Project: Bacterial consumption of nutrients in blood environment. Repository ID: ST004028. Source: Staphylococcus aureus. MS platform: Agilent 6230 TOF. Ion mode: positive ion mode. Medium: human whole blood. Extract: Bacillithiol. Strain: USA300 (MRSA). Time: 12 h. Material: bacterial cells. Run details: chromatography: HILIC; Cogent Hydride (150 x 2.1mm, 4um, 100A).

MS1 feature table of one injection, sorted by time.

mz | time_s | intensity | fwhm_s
192.065 | 1143 | 1.4e4 | 10
280.174 | 1143 | 1.2e4 | 5
273.078 | 1143 | 1.0e4 | 13
178.122 | 1143 | 1.0e4 | 27
130.536 | 1143 | 9.0e3 | 126
252.991 | 1143 | 8.5e3 | 24
159.009 | 1144 | 2.4e4 | 6
233.079 | 1144 | 1.7e4 | 20
246.123 | 1144 | 1.4e4 | 10
200.053 | 1144 | 1.3e4 | 8
297.151 | 1144 | 1.0e4 | 9
269.117 | 1145 | 4.9e4 | 46
228.098 | 1145 | 3.1e4 | 32
235.100 | 1145 | 1.5e4 | 9
322.184 | 1146 | 1.6e4 | 49
189.064 | 1146 | 8.6e3 | 14
295.207 | 1147 | 2.0e4 | 152
322.189 | 1147 | 1.7e4 | 11
273.084 | 1147 | 1.1e4 | 10
327.122 | 1148 | 1.1e4 | 17
316.978 | 1148 | 8.7e3 | 22
362.983 | 1148 | 7.9e3 | 9
279.117 | 1149 | 1.3e4 | 8
319.138 | 1149 | 8.5e3 | 99
321.029 | 1150 | 8.2e3 | 22
218.056 | 1150 | 7.8e3 | 19
217.114 | 1152 | 1.7e4 | 13
309.137 | 1152 | 1.4e4 | 138
272.100 | 1152 | 1.1e4 | 64
219.124 | 1152 | 7.7e3 | 11
241.092 | 1153 | 3.6e4 | 56
74.529 | 1153 | 1.4e4 | 8
189.059 | 1153 | 1.0e4 | 23
228.100 | 1154 | 2.9e4 | 12
285.113 | 1154 | 1.7e4 | 224
133.559 | 1154 | 8.6e3 | 124
150.571 | 1154 | 8.2e3 | 118
305.117 | 1156 | 1.1e4 | 17
185.597 | 1156 | 1.1e4 | 67
195.097 | 1157 | 3.9e4 | 27
270.118 | 1157 | 1.2e4 | 12
145.005 | 1157 | 8.8e3 | 33
276.989 | 1157 | 7.9e3 | 7
246.123 | 1158 | 1.4e4 | 5
219.052 | 1158 | 8.6e3 | 12
224.102 | 1158 | 8.3e3 | 14
322.243 | 1158 | 7.8e3 | 11
196.094 | 1159 | 1.7e4 | 56
200.053 | 1159 | 1.4e4 | 9
192.065 | 1159 | 1.3e4 | 7
277.117 | 1159 | 1.0e4 | 7
323.155 | 1159 | 8.0e3 | 20
299.105 | 1159 | 7.8e3 | 5
233.074 | 1162 | 1.7e4 | 9
104.061 | 1162 | 9.3e3 | 90
232.106 | 1163 | 1.6e4 | 100
279.111 | 1163 | 1.4e4 | 29
236.116 | 1163 | 1.0e4 | 9
216.088 | 1163 | 9.9e3 | 27
146.999 | 1163 | 9.7e3 | 23
200.007 | 1164 | 1.9e4 | 21
235.099 | 1164 | 1.5e4 | 13
254.113 | 1164 | 1.0e4 | 20
276.090 | 1164 | 9.8e3 | 22
216.083 | 1164 | 9.5e3 | 7
329.155 | 1164 | 8.4e3 | 57
115.080 | 1165 | 1.4e4 | 12
280.173 | 1165 | 1.3e4 | 9
337.052 | 1165 | 1.2e4 | 28
142.068 | 1165 | 1.2e4 | 13
315.030 | 1165 | 1.1e4 | 29
296.154 | 1165 | 8.9e3 | 36
268.125 | 1166 | 1.0e4 | 150
394.990 | 1166 | 9.1e3 | 7
195.098 | 1167 | 3.7e4 | 12
224.106 | 1167 | 7.8e3 | 6
171.088 | 1168 | 1.9e4 | 56
132.081 | 1169 | 2.8e4 | 41
182.095 | 1169 | 1.9e4 | 44
262.093 | 1169 | 1.5e4 | 24
296.159 | 1169 | 8.3e3 | 13
173.077 | 1170 | 4.1e4 | 7
173.031 | 1170 | 2.6e4 | 7
293.130 | 1170 | 2.1e4 | 62
273.079 | 1171 | 1.1e4 | 34
294.015 | 1171 | 8.6e3 | 13
321.030 | 1171 | 8.2e3 | 14
229.055 | 1172 | 1.9e4 | 153
325.153 | 1173 | 8.5e3 | 27
204.029 | 1173 | 8.1e3 | 15
219.058 | 1173 | 8.1e3 | 7
323.163 | 1173 | 7.7e3 | 26
223.100 | 1174 | 2.1e4 | 121
322.189 | 1174 | 1.7e4 | 43
246.123 | 1174 | 1.5e4 | 14
280.170 | 1174 | 1.2e4 | 15
178.119 | 1175 | 9.6e3 | 7
248.088 | 1177 | 1.3e4 | 9
199.083 | 1177 | 1.2e4 | 17
305.118 | 1177 | 1.1e4 | 12
173.069 | 1178 | 4.2e4 | 17
198.110 | 1178 | 2.3e4 | 264
130.536 | 1178 | 8.2e3 | 55
327.130 | 1179 | 1.3e4 | 26
224.106 | 1179 | 7.9e3 | 12
276.992 | 1180 | 9.4e3 | 162
297.147 | 1181 | 1.2e4 | 36
252.988 | 1181 | 8.6e3 | 23
241.092 | 1182 | 3.5e4 | 28
278.204 | 1182 | 1.8e4 | 10
150.123 | 1182 | 1.0e4 | 161
235.105 | 1184 | 1.4e4 | 8
170.075 | 1185 | 1.5e4 | 95
276.989 | 1185 | 8.1e3 | 9
399.245 | 1185 | 8.1e3 | 87
299.100 | 1185 | 7.9e3 | 8
234.112 | 1186 | 1.4e4 | 104
312.155 | 1186 | 9.0e3 | 11
279.115 | 1187 | 1.3e4 | 10
178.120 | 1187 | 9.8e3 | 9
279.119 | 1188 | 1.3e4 | 8
142.068 | 1188 | 1.1e4 | 31
276.089 | 1188 | 9.7e3 | 16
132.082 | 1189 | 2.9e4 | 28
262.097 | 1189 | 1.4e4 | 11
248.081 | 1189 | 1.3e4 | 9
216.085 | 1189 | 1.0e4 | 6
266.110 | 1189 | 8.2e3 | 13
115.551 | 1190 | 7.9e3 | 63
235.103 | 1191 | 1.4e4 | 28
327.128 | 1191 | 1.3e4 | 8
312.151 | 1191 | 9.0e3 | 88
175.033 | 1191 | 8.9e3 | 11
278.215 | 1193 | 1.5e4 | 97
337.050 | 1194 | 1.2e4 | 21
277.119 | 1194 | 1.2e4 | 14
240.123 | 1194 | 1.0e4 | 33
216.083 | 1194 | 9.1e3 | 9
224.107 | 1194 | 8.1e3 | 8
325.154 | 1195 | 7.9e3 | 13
200.054 | 1196 | 1.5e4 | 10
302.972 | 1196 | 1.1e4 | 69
158.010 | 1196 | 9.6e3 | 91
262.095 | 1197 | 1.4e4 | 6
279.123 | 1197 | 1.4e4 | 7
323.156 | 1197 | 8.9e3 | 18
223.099 | 1198 | 2.2e4 | 24
176.043 | 1198 | 1.1e4 | 127
315.029 | 1198 | 1.1e4 | 56
352.957 | 1198 | 1.0e4 | 165
159.010 | 1199 | 2.1e4 | 28
200.007 | 1199 | 2.0e4 | 17
182.097 | 1199 | 2.0e4 | 32
277.112 | 1199 | 1.2e4 | 8
113.047 | 1200 | 1.0e4 | 26
246.123 | 1201 | 1.4e4 | 37
305.113 | 1202 | 1.2e4 | 17
240.125 | 1202 | 1.1e4 | 27
276.093 | 1202 | 9.6e3 | 9
325.150 | 1202 | 8.6e3 | 9
327.132 | 1203 | 1.4e4 | 11
323.159 | 1203 | 9.6e3 | 68
173.077 | 1204 | 4.2e4 | 35
327.135 | 1204 | 1.3e4 | 12
270.119 | 1204 | 1.2e4 | 6
108.106 | 1204 | 1.1e4 | 265
301.112 | 1204 | 7.8e3 | 61
262.093 | 1205 | 1.3e4 | 27
297.145 | 1205 | 1.1e4 | 12
147.004 | 1205 | 8.1e3 | 16
233.078 | 1207 | 1.6e4 | 20
254.116 | 1208 | 1.0e4 | 26
219.056 | 1208 | 9.1e3 | 47
319.139 | 1208 | 8.6e3 | 34
171.090 | 1209 | 2.0e4 | 11
192.070 | 1209 | 1.4e4 | 65
293.128 | 1210 | 2.1e4 | 14
337.055 | 1210 | 1.2e4 | 32
223.102 | 1211 | 2.3e4 | 49
270.114 | 1211 | 1.4e4 | 15
297.149 | 1211 | 1.2e4 | 18
305.117 | 1212 | 1.1e4 | 52
321.029 | 1212 | 8.4e3 | 29
173.031 | 1213 | 2.7e4 | 35
132.080 | 1213 | 2.7e4 | 17
115.079 | 1213 | 1.4e4 | 10
147.001 | 1213 | 8.5e3 | 65
269.117 | 1215 | 4.9e4 | 16
233.076 | 1215 | 1.8e4 | 6
248.087 | 1215 | 1.4e4 | 51
199.085 | 1215 | 1.2e4 | 24
273.080 | 1215 | 1.1e4 | 7
189.062 | 1215 | 9.1e3 | 26
280.172 | 1216 | 1.3e4 | 34
172.087 | 1218 | 1.1e4 | 100
352.958 | 1218 | 1.0e4 | 22
175.040 | 1218 | 8.3e3 | 5
327.133 | 1219 | 1.5e4 | 22
277.116 | 1219 | 1.2e4 | 18
205.060 | 1220 | 1.6e4 | 15
216.090 | 1222 | 1.0e4 | 14
76.036 | 1224 | 2.1e4 | 246
112.553 | 1224 | 1.7e4 | 182
296.158 | 1224 | 9.2e3 | 23
133.561 | 1224 | 8.3e3 | 5
241.094 | 1225 | 3.5e4 | 32
171.088 | 1225 | 2.0e4 | 40
305.116 | 1226 | 1.2e4 | 16
272.966 | 1227 | 1.0e4 | 77
182.098 | 1228 | 2.0e4 | 25
234.114 | 1228 | 1.4e4 | 12
270.115 | 1228 | 1.3e4 | 6
192.066 | 1229 | 1.4e4 | 6
104.060 | 1229 | 9.3e3 | 23
233.076 | 1230 | 1.7e4 | 30
362.983 | 1230 | 8.0e3 | 50
241.096 | 1231 | 3.7e4 | 13
233.080 | 1231 | 1.7e4 | 35
280.171 | 1231 | 1.2e4 | 11
325.156 | 1232 | 9.0e3 | 13
216.084 | 1233 | 9.6e3 | 16
279.117 | 1234 | 1.5e4 | 12
268.126 | 1234 | 9.8e3 | 13
200.007 | 1236 | 1.8e4 | 34
189.065 | 1236 | 7.9e3 | 8
297.150 | 1237 | 1.2e4 | 8
165.006 | 1237 | 7.7e3 | 71
329.157 | 1238 | 9.5e3 | 69
219.054 | 1238 | 8.5e3 | 22
150.571 | 1238 | 7.8e3 | 62
262.097 | 1239 | 1.4e4 | 18
315.029 | 1239 | 1.1e4 | 20
199.084 | 1239 | 1.1e4 | 10
254.112 | 1239 | 1.0e4 | 12
189.059 | 1239 | 9.5e3 | 10
321.024 | 1239 | 8.5e3 | 5
246.066 | 1240 | 2.4e4 | 28
246.123 | 1240 | 1.5e4 | 39
279.123 | 1241 | 1.4e4 | 7
200.052 | 1241 | 1.3e4 | 11
270.114 | 1241 | 1.3e4 | 15
294.013 | 1241 | 1.0e4 | 262
150.123 | 1241 | 9.8e3 | 19
195.097 | 1242 | 4.0e4 | 135
108.106 | 1242 | 1.1e4 | 8
240.124 | 1242 | 9.9e3 | 23
206.987 | 1243 | 9.4e3 | 313
319.135 | 1243 | 8.1e3 | 20
132.081 | 1244 | 3.1e4 | 108
291.105 | 1244 | 1.1e4 | 144
323.154 | 1245 | 1.0e4 | 27
216.090 | 1246 | 9.9e3 | 7
362.978 | 1246 | 8.0e3 | 27
399.244 | 1246 | 7.7e3 | 73
113.045 | 1247 | 9.9e3 | 20
302.970 | 1247 | 9.8e3 | 10
192.071 | 1248 | 1.6e4 | 25
142.069 | 1248 | 1.2e4 | 59
115.080 | 1249 | 1.5e4 | 42
281.131 | 1249 | 1.2e4 | 11
115.045 | 1250 | 3.6e4 | 158
278.214 | 1250 | 1.6e4 | 48
310.197 | 1250 | 1.3e4 | 19
316.977 | 1250 | 9.0e3 | 33
241.095 | 1251 | 3.5e4 | 10
196.096 | 1252 | 1.6e4 | 94
280.172 | 1252 | 1.3e4 | 13
216.085 | 1252 | 1.0e4 | 9
325.151 | 1253 | 8.7e3 | 46
309.140 | 1254 | 1.6e4 | 88
321.029 | 1254 | 8.9e3 | 15
223.101 | 1255 | 2.2e4 | 13
305.117 | 1255 | 1.2e4 | 37
279.122 | 1256 | 1.5e4 | 22
273.084 | 1256 | 1.1e4 | 13
295.207 | 1257 | 1.9e4 | 22
279.691 | 1257 | 1.8e4 | 295
272.100 | 1257 | 1.1e4 | 36
219.057 | 1257 | 9.4e3 | 24
199.081 | 1258 | 1.1e4 | 14
276.094 | 1258 | 9.4e3 | 19
266.114 | 1258 | 8.0e3 | 8
188.060 | 1259 | 2.0e4 | 235
235.102 | 1259 | 1.5e4 | 23
182.096 | 1260 | 2.0e4 | 25
240.123 | 1260 | 9.4e3 | 7
246.065 | 1261 | 2.4e4 | 10
248.086 | 1261 | 1.4e4 | 37
158.013 | 1261 | 9.4e3 | 11
297.149 | 1262 | 1.3e4 | 35
113.047 | 1263 | 1.0e4 | 65
235.106 | 1264 | 1.5e4 | 8
159.013 | 1266 | 2.3e4 | 73
232.106 | 1266 | 1.7e4 | 21
273.080 | 1266 | 1.1e4 | 24
337.056 | 1267 | 1.3e4 | 46
223.102 | 1268 | 2.1e4 | 18
263.092 | 1268 | 2.1e4 | 185
278.201 | 1268 | 1.7e4 | 20
150.125 | 1268 | 9.3e3 | 10
218.149 | 1268 | 8.1e3 | 28
256.114 | 1270 | 7.7e3 | 44
322.183 | 1271 | 1.8e4 | 6
322.245 | 1271 | 8.1e3 | 6
281.129 | 1272 | 1.3e4 | 27
302.973 | 1272 | 1.2e4 | 42
362.981 | 1272 | 8.3e3 | 5
224.107 | 1272 | 8.0e3 | 14
325.153 | 1273 | 9.8e3 | 17
323.158 | 1273 | 9.2e3 | 9
321.029 | 1273 | 8.7e3 | 21
228.096 | 1274 | 2.9e4 | 10
246.067 | 1274 | 2.4e4 | 23
327.136 | 1274 | 1.5e4 | 52
291.107 | 1274 | 1.2e4 | 44
192.072 | 1275 | 1.4e4 | 21
352.954 | 1275 | 1.1e4 | 65
200.007 | 1276 | 1.8e4 | 13
216.086 | 1276 | 9.9e3 | 15
299.089 | 1276 | 8.1e3 | 13
281.127 | 1277 | 1.3e4 | 7
199.083 | 1277 | 1.1e4 | 23
273.086 | 1277 | 1.1e4 | 12
240.125 | 1279 | 9.5e3 | 16
175.043 | 1279 | 8.6e3 | 17
198.109 | 1280 | 2.4e4 | 6
362.979 | 1280 | 8.7e3 | 9
270.115 | 1282 | 1.3e4 | 32
296.158 | 1282 | 9.9e3 | 74
319.140 | 1282 | 9.5e3 | 27
76.036 | 1283 | 2.2e4 | 102
233.079 | 1283 | 1.7e4 | 18
277.125 | 1283 | 1.3e4 | 25
272.098 | 1283 | 1.2e4 | 10
172.084 | 1284 | 1.1e4 | 9
276.990 | 1284 | 9.2e3 | 95
262.096 | 1285 | 1.3e4 | 4
352.954 | 1285 | 1.1e4 | 7
316.977 | 1285 | 8.3e3 | 13
299.096 | 1285 | 7.9e3 | 8
270.118 | 1286 | 1.2e4 | 10
200.007 | 1287 | 1.7e4 | 5
189.063 | 1287 | 9.5e3 | 62
200.054 | 1288 | 1.4e4 | 5
254.113 | 1288 | 1.1e4 | 37
309.141 | 1289 | 1.8e4 | 74
315.030 | 1289 | 1.1e4 | 30
323.160 | 1289 | 9.5e3 | 10
219.102 | 1289 | 7.7e3 | 13
241.093 | 1290 | 3.4e4 | 6
235.105 | 1290 | 1.6e4 | 19
394.992 | 1290 | 1.0e4 | 153
276.089 | 1290 | 9.2e3 | 15
281.132 | 1291 | 1.4e4 | 33
185.598 | 1291 | 1.2e4 | 120
142.068 | 1291 | 1.1e4 | 24
278.147 | 1291 | 9.4e3 | 9
145.009 | 1292 | 7.9e3 | 24
235.108 | 1293 | 1.5e4 | 10
112.550 | 1293 | 1.4e4 | 7
297.152 | 1294 | 1.3e4 | 29
192.074 | 1294 | 1.3e4 | 11
273.089 | 1294 | 1.0e4 | 9
159.014 | 1295 | 2.1e4 | 16
277.132 | 1295 | 1.3e4 | 11
199.086 | 1295 | 1.2e4 | 14
113.049 | 1295 | 9.3e3 | 14
305.116 | 1296 | 1.1e4 | 16
232.104 | 1298 | 1.5e4 | 12
235.111 | 1298 | 1.4e4 | 7
229.056 | 1299 | 1.9e4 | 18
219.057 | 1299 | 9.0e3 | 31
362.982 | 1299 | 8.0e3 | 41
175.042 | 1300 | 9.7e3 | 9
223.101 | 1301 | 2.2e4 | 29
270.115 | 1301 | 1.4e4 | 14
266.115 | 1301 | 8.1e3 | 9
233.081 | 1302 | 1.7e4 | 9
212.104 | 1302 | 9.6e3 | 76
252.992 | 1302 | 8.7e3 | 8
299.107 | 1302 | 7.9e3 | 13
240.125 | 1303 | 1.0e4 | 28
142.067 | 1303 | 9.6e3 | 4
171.091 | 1305 | 2.2e4 | 7
158.010 | 1305 | 9.2e3 | 44
252.988 | 1306 | 8.0e3 | 5
235.107 | 1307 | 1.6e4 | 5
112.553 | 1308 | 1.6e4 | 8
322.190 | 1308 | 1.4e4 | 10
277.125 | 1308 | 1.1e4 | 5
266.110 | 1308 | 8.5e3 | 20
223.104 | 1309 | 2.0e4 | 6
291.104 | 1309 | 1.0e4 | 6
272.966 | 1309 | 9.9e3 | 64
196.096 | 1310 | 1.6e4 | 49
262.095 | 1311 | 1.3e4 | 13
272.102 | 1311 | 1.2e4 | 60
142.067 | 1311 | 1.2e4 | 12
233.080 | 1313 | 1.7e4 | 7
115.080 | 1313 | 1.4e4 | 13
